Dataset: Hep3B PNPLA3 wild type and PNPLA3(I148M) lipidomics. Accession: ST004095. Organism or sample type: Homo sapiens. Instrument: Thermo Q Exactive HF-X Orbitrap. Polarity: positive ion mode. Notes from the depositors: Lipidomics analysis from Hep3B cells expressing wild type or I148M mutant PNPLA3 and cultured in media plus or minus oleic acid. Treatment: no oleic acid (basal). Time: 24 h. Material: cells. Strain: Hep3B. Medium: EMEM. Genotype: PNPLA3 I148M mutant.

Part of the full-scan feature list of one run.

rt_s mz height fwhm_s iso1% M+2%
595 651.535 2.0e6 8 - -
595 929.512 8.1e5 7 - -
596 928.592 2.5e6 9 58 33
596 786.600 7.4e5 41 - -
596 816.574 6.9e5 21 - -
597 756.475 1.4e6 14 52 -
597 756.617 9.6e5 8 - -
597 801.595 7.9e5 30 - -
598 806.495 1.3e6 8 - -
598 814.537 1.2e6 9 61 -
598 723.537 1.2e6 11 - -
598 720.495 9.1e5 8 - -
598 880.585 8.2e5 14 - -
599 826.594 1.0e6 25 - -
600 719.570 3.7e6 9 42 -
600 722.533 2.9e6 10 - -
600 861.547 1.3e6 8 - -
600 721.502 1.2e6 9 39 -
600 794.508 9.6e5 12 73 -
600 807.499 8.1e5 6 - -
600 762.562 6.2e5 8 - -
601 878.574 2.9e6 11 58 -
601 764.547 1.5e6 5 49 -
601 756.489 1.3e6 17 51 -
602 573.488 1.9e6 7 46 -
603 601.518 2.4e6 12 50 -
603 668.547 8.1e5 6 - -
604 750.507 7.3e6 8 42 -
604 760.585 9.9e5 7 - -
604 832.510 9.8e5 5 - -
605 1472.068 1.1e6 10 99 75
605 716.579 1.0e6 20 - -
605 1494.053 9.2e5 9 118 -
605 938.511 6.1e5 6 - -
606 824.592 2.6e6 13 46 -
606 819.512 2.4e6 13 - -
606 870.523 1.5e6 10 - -
606 722.570 1.3e6 17 - -
606 686.557 1.0e6 7 - -
606 1591.075 8.9e5 5 70 -
606 822.524 8.0e5 12 - -
607 864.507 9.7e5 9 - -
607 1192.807 8.0e5 8 - -
608 780.163 1.5e6 10 150 -
608 792.045 1.3e6 12 - -
608 803.037 9.8e5 10 - -
608 1181.816 8.0e5 8 - -
608 799.528 7.1e5 10 - -
608 818.508 4.5e6 12 - -
608 836.544 4.3e6 12 54 -
608 882.599 3.0e6 14 59 -
608 715.573 2.5e6 12 - -
608 1536.100 2.1e6 12 92 48
608 1582.083 1.4e6 7 117 58
608 781.448 1.4e6 11 - -
608 780.965 1.3e6 12 - -
608 820.514 1.0e6 19 - -
608 1484.066 9.5e5 9 96 -
608 786.559 8.0e5 9 - -
609 214.406 1.9e6 11 - -
609 1510.083 1.8e6 11 91 64
609 409.754 1.7e6 4 - -
609 1541.059 1.0e6 8 70 -
609 731.580 7.6e5 13 - -
609 302.793 7.0e5 12 - -
610 774.213 4.2e6 8 - -
610 1586.115 4.1e6 10 93 50
610 786.971 4.1e6 12 - -
610 1041.703 3.2e6 8 77 -
610 787.987 2.0e6 10 - -
610 775.205 2.0e6 10 - -
610 799.913 1.1e6 11 - -
610 813.309 1.0e6 14 - -
610 724.202 7.5e5 14 - -
611 1046.658 2.7e6 7 55 -
611 520.508 2.4e6 6 37 -
611 1498.086 2.3e6 10 94 52
611 1006.669 1.8e6 7 54 -
611 1612.128 7.9e5 12 - -
611 838.552 7.9e5 12 - -
611 201.643 6.7e5 17 - -
612 844.526 1.4e6 11 65 42
612 201.639 7.5e5 12 - -
613 806.481 2.2e6 12 56 -
613 852.559 1.4e6 6 54 -
613 850.605 1.1e6 19 - -
613 613.519 8.2e5 12 - -
614 524.504 8.7e5 7 - -
615 829.554 5.7e6 14 - -
615 1525.105 1.0e6 11 - -
615 712.940 6.7e5 12 - -
615 800.904 6.3e5 11 - -
615 1518.053 4.6e6 9 100 -
615 786.531 4.0e6 7 56 -
615 890.576 1.1e6 11 - -
615 776.459 9.2e5 4 - -
615 744.411 8.7e5 5 - -
615 732.671 6.3e5 6 - -
616 1476.005 4.6e6 5 101 58
616 760.485 2.9e6 6 47 -
616 1456.038 1.9e6 8 89 35
616 385.273 1.1e6 8 - -
616 1468.039 1.1e6 12 83 -
616 1568.067 8.2e5 7 - -
617 570.547 3.7e6 6 44 -
617 847.601 2.8e6 6 67 -
617 341.305 1.1e6 5 - -
617 1497.993 9.3e5 6 - -
617 1525.011 7.9e5 5 - -
617 666.603 7.0e5 20 - -
617 761.583 6.3e5 8 - -
618 1502.021 6.5e6 7 97 52
618 766.560 6.4e6 12 56 -
618 1544.069 4.3e6 12 102 73
618 1487.029 8.3e5 6 - -
618 867.594 7.1e5 5 - -
619 1520.065 3.0e6 13 - -
619 676.491 2.7e6 9 40 -
619 664.526 2.7e6 15 42 -
619 1494.055 2.1e6 12 101 58
619 1483.057 1.9e6 12 - -
619 1513.048 1.1e6 10 - -
619 840.572 1.1e6 8 - -
619 1524.103 8.9e5 8 - -
619 1548.085 7.7e5 13 - -
619 367.321 6.9e5 7 - -
619 1489.037 6.6e5 7 - -
620 749.532 4.1e6 13 45 -
620 1570.082 2.2e6 11 96 77
620 214.408 1.5e6 14 - -
620 1522.075 1.0e6 11 - -
620 771.516 8.6e5 14 - -
621 685.659 7.4e5 8 - -
621 771.564 7.4e5 11 - -
622 1528.037 7.6e6 7 89 52
622 786.501 5.0e6 10 53 -
622 861.547 4.1e6 7 44 -
622 1508.066 1.4e6 13 93 -
622 1484.059 1.2e6 11 - -
622 758.380 9.2e5 10 - -
622 748.548 8.6e5 14 - -
622 770.739 7.6e5 9 - -
622 659.512 6.0e5 18 - -
623 1521.071 1.9e6 15 - -
623 1482.051 1.9e6 12 - -
623 1547.082 1.6e6 13 - -
623 1625.062 1.3e6 5 - -
623 1550.024 8.3e5 7 91 -
624 1539.062 1.7e6 9 - -
624 764.457 1.2e6 9 - -
624 1514.049 1.0e6 10 87 -
624 686.593 6.5e5 7 - -
624 727.670 1.1e6 15 - -
624 689.494 9.9e5 16 - -
624 802.473 7.1e5 8 - -
624 756.474 7.0e5 10 - -
625 1649.065 1.3e6 3 70 91
625 647.645 7.2e5 11 - -
625 840.554 6.8e5 5 - -
625 604.536 6.5e5 11 - -
626 885.548 4.9e6 7 52 -
626 822.527 4.3e6 8 49 -
626 887.563 4.2e6 10 - -
626 492.477 3.9e6 7 36 -
626 510.488 2.8e6 8 48 -
626 1540.063 1.6e6 12 70 -
626 743.676 6.0e5 9 - -
627 532.470 1.4e6 8 - -
627 866.582 1.2e6 17 - -
627 909.544 8.7e5 8 83 -
627 848.544 7.4e5 9 - -
627 826.600 7.2e5 19 - -
627 849.548 6.8e5 8 - -
628 702.651 6.7e6 15 - -
628 726.506 5.6e6 9 45 -
628 715.510 4.8e6 11 - -
628 729.661 3.9e6 10 49 -
628 707.605 3.0e6 14 43 17
628 651.535 1.5e6 9 48 -
628 603.531 1.2e6 18 - -
628 907.530 9.7e5 7 76 -
628 813.497 7.6e5 9 - -
628 738.545 7.2e5 8 - -
628 911.562 6.9e5 7 - -
628 820.520 6.5e5 10 - -
628 536.504 6.3e5 6 - -
629 797.530 3.7e6 10 53 20
629 862.625 2.8e6 9 62 -
629 747.562 2.5e6 29 - -
629 734.533 2.4e6 10 48 13
629 716.568 2.3e6 7 40 -
629 888.565 2.3e6 11 29 -
629 698.555 1.5e6 8 49 -
629 691.574 1.3e6 8 41 -
629 589.519 1.3e6 9 - -
629 1050.694 7.4e5 3 - -
629 561.487 7.3e5 7 - -
629 763.508 6.2e5 4 - -
630 214.404 1.2e6 8 - -
630 859.603 9.3e5 10 - -
630 884.607 8.4e5 29 - -
630 384.326 8.0e5 16 - -
630 723.573 7.9e5 14 - -
631 750.564 5.8e6 13 47 15
631 755.557 3.0e6 7 - -
631 928.591 2.2e6 10 80 -
631 816.549 1.8e6 9 - -
631 690.541 1.5e6 15 - -
631 740.556 8.7e5 7 - -
631 1531.092 6.2e5 6 - -
632 729.523 8.2e5 15 - -
632 723.603 9.6e5 8 - -
632 640.588 6.1e5 6 - -
633 791.541 1.2e6 11 - -
635 890.575 5.9e6 6 60 -
635 613.519 5.4e6 5 43 12
635 916.590 2.6e6 7 55 -
635 873.550 2.1e6 5 53 -
635 1478.115 1.8e6 7 82 -
635 1500.099 9.5e5 6 112 -
635 615.486 7.9e5 14 - -
636 748.511 4.1e6 13 48 -
636 639.532 2.1e6 7 62 -
636 1455.089 1.8e6 7 90 -
636 611.503 1.6e6 5 - -
636 1461.123 1.1e6 7 - -
636 227.070 1.0e6 60 - -
637 703.689 2.0e6 4 - -
637 1459.120 1.8e6 9 - -
637 743.533 1.5e6 8 - -
637 1485.134 1.2e6 8 89 -
637 1443.093 1.1e6 6 99 -
637 808.509 7.5e5 5 - -
638 703.218 1.8e6 10 - -
638 1066.350 1.1e6 4 - -
638 1489.094 1.0e6 5 77 -
639 1429.128 3.7e6 6 48 -
639 1428.121 2.6e6 7 - -
639 722.546 1.9e6 8 119 -
639 1484.117 6.6e5 4 - -
639 698.153 6.8e6 9 - -
639 1445.126 4.8e6 7 67 56
639 710.075 3.1e6 9 - -
639 699.143 3.0e6 11 - -
639 1433.104 2.0e6 8 106 50
639 1467.098 1.5e6 8 78 71
639 1076.841 1.1e6 5 150 -
640 667.614 4.4e6 12 59 -
640 1460.124 2.2e6 8 - -
641 742.561 5.7e6 7 64 -
641 685.568 3.5e6 9 - -
641 704.505 3.0e6 9 - -
641 569.542 2.9e6 7 - -
641 703.460 2.2e6 10 - -
641 703.728 1.3e6 9 - -
642 536.503 7.7e6 5 42 -
642 703.517 6.1e6 12 - -
642 376.395 3.0e6 4 - -
642 563.503 1.8e6 4 - -
642 1548.117 1.5e6 5 - -
643 776.581 4.9e6 8 45 17
643 661.528 4.4e6 4 - -
643 908.616 3.7e6 6 48 -
643 850.604 2.0e6 6 - -
643 1589.134 1.9e6 5 75 -
643 774.528 1.8e6 7 - -
643 818.589 1.7e6 4 - -
643 201.644 1.6e6 8 - -
643 1550.120 1.6e6 5 88 -
643 688.491 1.4e6 5 - -
643 365.305 1.3e6 4 - -
643 1536.093 1.2e6 5 - -
643 666.602 1.0e6 4 - -
644 844.526 3.9e6 6 50 -
644 702.652 2.6e6 12 - -
644 1562.114 2.5e6 5 62 -
644 201.638 1.8e6 8 - -
644 702.536 1.1e6 11 - -
644 201.894 1.1e6 4 - -
644 1576.125 1.0e6 11 - -
644 201.890 8.9e5 4 - -
645 665.655 5.5e6 8 - -
645 1638.147 3.9e6 5 122 57
645 729.660 1.2e6 8 - -
646 854.566 6.1e6 10 61 16
646 1409.104 4.4e6 9 100 44
646 799.918 3.5e6 7 - -
646 813.302 3.3e6 8 - -
646 1588.129 2.2e6 6 - -
646 814.318 2.0e6 7 - -
646 800.910 1.8e6 9 - -
646 836.598 9.6e5 12 - -
647 1462.082 2.6e6 11 69 -
647 798.528 2.0e6 4 - -
648 760.628 4.2e6 8 38 -
648 858.599 3.8e6 11 52 -
648 1451.087 1.3e6 11 - -
648 701.083 7.2e6 8 - -
648 712.055 7.1e6 8 - -
648 744.496 6.7e6 11 - -
648 737.639 4.6e6 8 - -
648 713.071 3.0e6 7 - -
648 702.075 2.7e6 8 - -
648 706.190 2.4e6 6 83 -
648 1425.070 1.6e6 7 - -
648 1435.054 1.6e6 4 127 78
648 739.611 1.2e6 7 - -
649 712.545 2.0e6 7 59 -
649 214.401 1.9e6 12 - -
649 1444.177 1.6e6 5 - -
649 709.583 1.3e6 17 - -
651 706.631 3.8e6 7 - -
651 1424.064 2.4e6 7 - -
651 706.424 2.2e6 6 - -
651 706.671 1.8e6 9 - -
651 1450.084 1.5e6 12 - -
652 745.498 2.9e6 9 - -
652 722.553 2.2e6 4 - -
652 1566.138 1.7e6 5 - -
653 1488.099 3.0e6 11 111 -
654 786.502 4.7e6 7 48 -
654 770.507 3.1e6 20 - -
655 820.586 4.6e6 11 62 -
655 878.573 2.5e6 4 - -
655 601.519 2.5e6 7 - -
655 1596.097 2.2e6 4 - -
656 520.509 4.1e6 5 - -
656 732.673 3.5e6 5 - -
656 904.590 3.2e6 11 77 -
657 214.404 4.8e6 15 - -
658 732.192 5.0e6 15 84 -
659 732.913 5.0e6 14 - -
660 732.454 8.0e6 21 - -
660 664.492 4.5e6 6 - -
660 732.179 4.2e6 10 - -
661 793.546 7.8e6 10 - -
661 1580.068 5.1e6 8 116 55
661 732.388 3.1e6 13 120 -
661 733.701 1.9e6 7 - -
662 1548.101 7.7e6 8 71 42
662 302.790 1.9e6 22 - -
662 733.917 1.7e6 10 - -
662 739.401 4.2e6 12 - -
662 911.565 3.9e6 4 - -
662 727.781 3.8e6 15 - -
662 1643.112 2.7e6 5 80 -
663 1572.101 5.7e6 8 76 39
663 214.403 5.4e6 9 - -
663 764.718 3.0e6 8 - -
663 628.539 1.6e6 10 - -
664 752.495 2.7e6 8 - -
665 776.206 4.3e6 10 - -
665 884.615 3.6e6 10 64 -
666 733.479 5.6e6 10 - -
666 782.503 5.0e6 13 - -
668 732.675 4.2e6 14 - -
668 789.011 3.6e6 10 51 -
668 1568.151 2.7e6 7 - -
668 1539.114 2.2e6 8 - -
668 777.199 1.7e6 5 - -
668 804.550 7.0e6 10 56 -
668 752.523 4.4e6 9 66 -
668 732.902 2.3e6 5 - -
668 1596.115 2.3e6 12 - -
668 782.165 1.6e6 5 - -
668 1544.144 1.5e6 8 - -
670 1590.147 5.2e6 11 106 55
670 1567.147 5.1e6 21 - -
670 1646.128 2.0e6 11 - -
671 812.597 2.7e6 10 - -
671 1476.090 2.4e6 13 - -
672 820.586 2.6e6 13 - -
672 1380.005 1.9e6 4 - -
673 863.563 8.0e6 10 50 -
673 1595.109 3.2e6 7 - -
673 1406.023 2.7e6 6 90 -
673 862.558 2.6e6 10 - -
673 1554.066 1.8e6 8 - -
673 1597.117 1.4e6 5 - -
673 717.585 1.4e6 5 - -
674 830.567 2.7e6 12 - -
674 732.177 1.6e6 7 - -
674 1619.107 1.4e6 4 - -
675 651.535 5.6e6 8 - -
675 1568.079 3.1e6 4 90 73
675 1645.125 1.9e6 6 - -
675 760.617 1.5e6 4 - -
675 858.528 1.4e6 4 - -
675 1617.164 1.4e6 5 - -
675 842.569 5.4e6 6 73 -
675 652.538 4.0e6 7 - -
675 1552.058 3.0e6 4 109 -
675 1430.021 2.3e6 9 129 -
675 738.505 2.0e6 7 - -
675 704.520 1.2e6 7 - -
675 708.599 1.0e6 7 - -
676 1576.054 5.6e6 6 92 68
676 1523.088 4.9e6 8 - -
676 748.547 2.3e6 5 - -
676 732.433 2.0e6 5 - -
